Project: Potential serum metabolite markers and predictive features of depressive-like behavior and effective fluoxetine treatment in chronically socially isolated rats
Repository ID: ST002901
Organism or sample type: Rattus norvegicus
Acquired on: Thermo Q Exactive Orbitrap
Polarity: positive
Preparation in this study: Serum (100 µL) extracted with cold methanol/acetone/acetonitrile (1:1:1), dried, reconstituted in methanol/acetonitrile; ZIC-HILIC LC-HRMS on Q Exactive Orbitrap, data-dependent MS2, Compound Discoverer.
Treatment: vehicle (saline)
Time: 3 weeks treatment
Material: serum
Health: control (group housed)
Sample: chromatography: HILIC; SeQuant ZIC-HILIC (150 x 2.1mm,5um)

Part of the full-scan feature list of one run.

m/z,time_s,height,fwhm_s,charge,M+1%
242.032,333,2.2e5,20,-,-
145.049,333,2.1e5,20,-,-
510.451,333,2.0e5,17,-,-
173.092,333,1.9e5,20,-,-
128.070,333,1.8e5,24,-,-
329.127,333,1.7e5,27,1,14
394.170,333,1.7e5,17,-,-
127.086,333,1.3e5,20,-,-
122.027,333,1.3e5,117,-,-
484.435,333,1.0e5,17,-,-
489.145,333,1.0e5,14,-,-
317.970,333,9.7e4,20,-,-
498.450,333,6.0e4,14,-,-
503.128,333,5.7e4,14,-,-
258.106,333,4.6e4,24,-,-
213.123,333,3.6e4,24,-,-
348.085,333,2.8e4,34,-,-
230.011,333,2.8e4,13,-,-
197.092,333,2.5e4,14,-,-
585.269,336,5.1e5,17,1,38
84.081,336,2.9e5,113,-,-
294.127,336,1.6e5,17,-,-
278.232,336,9.8e4,14,-,-
257.112,336,5.8e4,24,-,-
232.190,336,5.8e4,14,-,-
126.022,336,5.7e4,20,-,-
201.167,336,4.5e4,34,-,-
288.216,336,3.7e4,14,-,-
212.149,336,3.6e4,117,-,-
294.227,336,2.9e4,73,-,-
247.246,336,2.9e4,14,-,-
146.059,339,1.5e6,13,-,-
162.055,339,7.8e5,20,1,11
233.113,339,3.9e5,20,-,-
98.060,339,3.1e5,185,1,8
170.117,339,2.6e5,17,-,-
320.035,339,1.8e5,17,-,-
456.404,339,1.8e5,13,-,-
222.185,339,1.1e5,13,-,-
240.195,339,8.3e4,13,-,-
342.263,339,8.2e4,13,-,-
250.037,339,7.5e4,20,-,-
263.087,339,6.4e4,27,-,-
322.031,339,6.2e4,14,-,-
280.048,339,5.6e4,20,-,-
263.993,339,4.9e4,20,-,-
184.037,339,4.8e4,20,-,-
604.273,339,4.5e4,14,-,-
114.055,339,3.4e4,40,-,-
182.048,339,3.3e4,14,-,-
136.021,339,3.2e4,27,-,-
556.329,339,2.9e4,20,-,-
200.091,339,2.9e4,27,-,-
131.089,339,2.9e4,100,-,-
71.060,339,2.7e4,96,-,-
144.044,339,2.5e4,13,-,-
159.124,339,2.3e4,27,-,-
132.102,343,8.5e5,34,-,-
454.388,343,2.5e5,13,-,-
450.357,343,1.5e5,20,1,34
416.110,343,5.6e4,27,-,-
175.071,343,3.4e4,13,-,-
126.055,343,3.3e4,27,-,-
124.088,343,2.5e4,34,-,-
207.112,343,2.3e4,27,-,-
92.037,343,2.2e4,54,-,-
187.086,346,1.6e6,13,1,11
118.065,346,4.7e5,27,1,9
123.091,346,3.8e5,20,-,-
452.372,346,2.9e5,17,-,-
111.091,346,2.7e5,17,-,-
164.083,346,2.6e5,13,-,-
516.298,346,1.6e5,20,1,42
445.287,346,1.4e5,20,2,34
210.076,346,1.2e5,17,-,-
152.107,346,1.1e5,17,-,-
117.057,346,1.1e5,13,-,-
135.091,346,8.0e4,17,-,-
809.443,346,6.9e4,13,-,-
294.169,346,6.0e4,13,-,-
198.112,346,2.8e4,17,-,-
61.048,346,2.6e4,90,-,-
191.077,349,1.5e6,13,-,-
533.324,349,8.5e5,20,1,30
88.039,349,8.4e5,50,-,-
338.165,349,7.2e5,17,1,6
120.081,349,7.0e5,27,1,8
213.059,349,5.6e5,13,-,-
414.357,349,5.5e5,13,-,-
200.164,349,3.8e5,34,-,-
310.129,349,2.1e5,24,-,-
480.276,349,2.1e5,17,1,41
350.120,349,1.5e5,24,-,-
208.096,349,1.5e5,17,-,-
131.045,349,1.3e5,13,-,-
498.287,349,1.1e5,20,-,-
145.985,349,8.8e4,193,-,-
412.341,349,8.4e4,13,-,-
134.027,349,7.3e4,13,-,-
238.111,349,6.9e4,30,-,-
